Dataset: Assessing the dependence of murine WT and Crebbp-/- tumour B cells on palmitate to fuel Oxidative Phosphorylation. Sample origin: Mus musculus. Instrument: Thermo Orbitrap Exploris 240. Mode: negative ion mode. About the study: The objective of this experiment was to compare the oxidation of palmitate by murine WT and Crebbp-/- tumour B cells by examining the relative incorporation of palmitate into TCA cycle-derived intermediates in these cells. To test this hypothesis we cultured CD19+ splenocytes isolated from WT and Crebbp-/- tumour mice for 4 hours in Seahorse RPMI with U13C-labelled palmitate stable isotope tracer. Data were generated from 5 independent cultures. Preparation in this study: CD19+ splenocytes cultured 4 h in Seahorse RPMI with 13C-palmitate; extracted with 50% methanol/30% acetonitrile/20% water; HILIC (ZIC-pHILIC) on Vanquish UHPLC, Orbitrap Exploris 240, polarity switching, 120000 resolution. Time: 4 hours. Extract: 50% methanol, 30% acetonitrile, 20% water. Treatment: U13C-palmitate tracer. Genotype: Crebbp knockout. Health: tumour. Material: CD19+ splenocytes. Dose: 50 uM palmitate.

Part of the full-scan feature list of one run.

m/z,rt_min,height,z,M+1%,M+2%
180.958,16.25,1.1e5,-,-,-
80.965,16.27,6.8e5,-,-,-
162.960,16.27,2.2e5,-,-,-
195.906,16.27,1.7e5,-,-,-
165.058,16.27,6.7e4,-,-,-
377.983,16.28,4.4e4,-,-,-
123.946,16.30,2.1e5,-,-,-
117.929,16.30,1.9e5,-,-,-
114.934,16.30,8.1e4,-,-,-
115.004,16.30,5.7e4,-,-,-
105.936,16.30,5.4e4,-,-,-
118.927,16.30,4.4e4,-,-,-
90.971,16.32,4.5e5,-,-,-
262.907,16.33,1.3e5,-,-,-
328.879,16.33,7.8e4,-,-,-
81.046,16.35,3.5e5,-,-,-
195.906,16.40,1.6e5,-,-,-
158.944,16.41,4.3e4,-,-,-
222.915,16.43,1.9e5,-,-,-
294.912,16.43,4.6e4,-,-,-
80.965,16.48,6.7e5,-,-,-
117.929,16.51,2.5e5,-,-,-
114.934,16.51,1.2e5,-,-,-
118.918,16.51,5.7e4,-,-,-
80.965,16.55,6.8e5,-,-,-
165.058,16.55,6.2e4,-,-,-
195.906,16.56,1.5e5,-,-,-
272.883,16.56,5.5e4,-,-,-
192.911,16.56,5.2e4,-,-,-
96.970,16.58,3.9e5,-,-,-
234.945,16.58,4.5e4,-,-,-
94.993,16.63,4.0e5,-,-,-
254.919,16.64,1.1e5,-,-,-
194.952,16.64,1.0e5,-,-,-
120.972,16.64,5.9e4,-,-,-
194.906,16.74,7.3e5,-,-,-
90.971,16.74,5.0e5,-,-,-
195.906,16.74,1.2e5,-,-,-
117.929,16.74,1.1e5,-,-,-
78.959,16.79,5.9e4,-,-,-
162.960,16.84,1.3e5,-,-,-
196.936,16.86,6.7e4,-,-,-
80.965,16.88,6.5e5,-,-,-
165.058,16.88,6.3e4,-,-,-
117.929,16.91,7.5e4,-,-,-
192.920,16.91,5.4e4,-,-,-
94.993,16.94,4.0e5,-,-,-
195.906,16.99,2.1e5,-,-,-
117.929,16.99,1.5e5,-,-,-
272.883,16.99,8.8e4,-,-,-
80.965,17.09,6.4e5,-,-,-
162.960,17.09,1.1e5,-,-,-
165.058,17.11,6.7e4,-,-,-
140.966,17.13,5.6e4,-,-,-
90.971,17.19,5.0e5,-,-,-
193.026,17.21,4.5e4,-,-,-
91.022,17.22,4.9e5,-,-,-
162.960,17.28,9.3e4,-,-,-
280.906,17.33,4.2e4,-,-,-
80.965,17.36,6.4e5,-,-,-
117.929,17.36,5.9e4,-,-,-
94.993,17.37,3.9e5,-,-,-
165.058,17.37,6.8e4,-,-,-
165.058,17.46,6.2e4,-,-,-
90.971,17.47,5.2e5,-,-,-
96.970,17.51,3.6e5,-,-,-
94.993,17.52,3.8e5,-,-,-
228.928,17.54,3.8e4,-,-,-
194.906,17.61,7.0e5,-,-,-
195.906,17.61,1.0e5,-,-,-
73.030,17.62,3.9e5,-,-,-
162.960,17.64,8.5e4,-,-,-
165.058,17.65,6.2e4,-,-,-
91.022,17.67,4.9e5,-,-,-
195.906,17.67,1.3e5,-,-,-
117.929,17.67,8.1e4,-,-,-
114.934,17.67,3.8e4,-,-,-
94.993,17.72,3.9e5,-,-,-
90.971,17.75,5.4e5,-,-,-
250.948,17.75,1.5e5,-,-,-
194.906,17.82,6.3e5,-,-,-
195.906,17.82,9.9e4,-,-,-
165.058,17.84,6.3e4,-,-,-
162.960,17.87,8.2e4,-,-,-
165.058,17.89,5.7e4,-,-,-
172.970,17.92,1.2e5,-,-,-
154.960,17.92,4.7e4,-,-,-
80.965,17.94,6.6e5,-,-,-
162.960,17.94,7.7e4,-,-,-
169.098,17.98,4.1e5,-,-,-
194.906,18.02,6.8e5,-,-,-
195.906,18.02,1.0e5,-,-,-
117.929,18.02,9.4e4,-,-,-
169.098,18.03,4.3e5,-,-,-
163.062,18.05,7.6e5,-,-,-
80.965,18.10,6.6e5,-,-,-
165.058,18.10,5.9e4,-,-,-
163.062,18.12,7.6e5,-,-,-
117.929,18.12,7.7e4,-,-,-
123.946,18.12,7.5e4,-,-,-
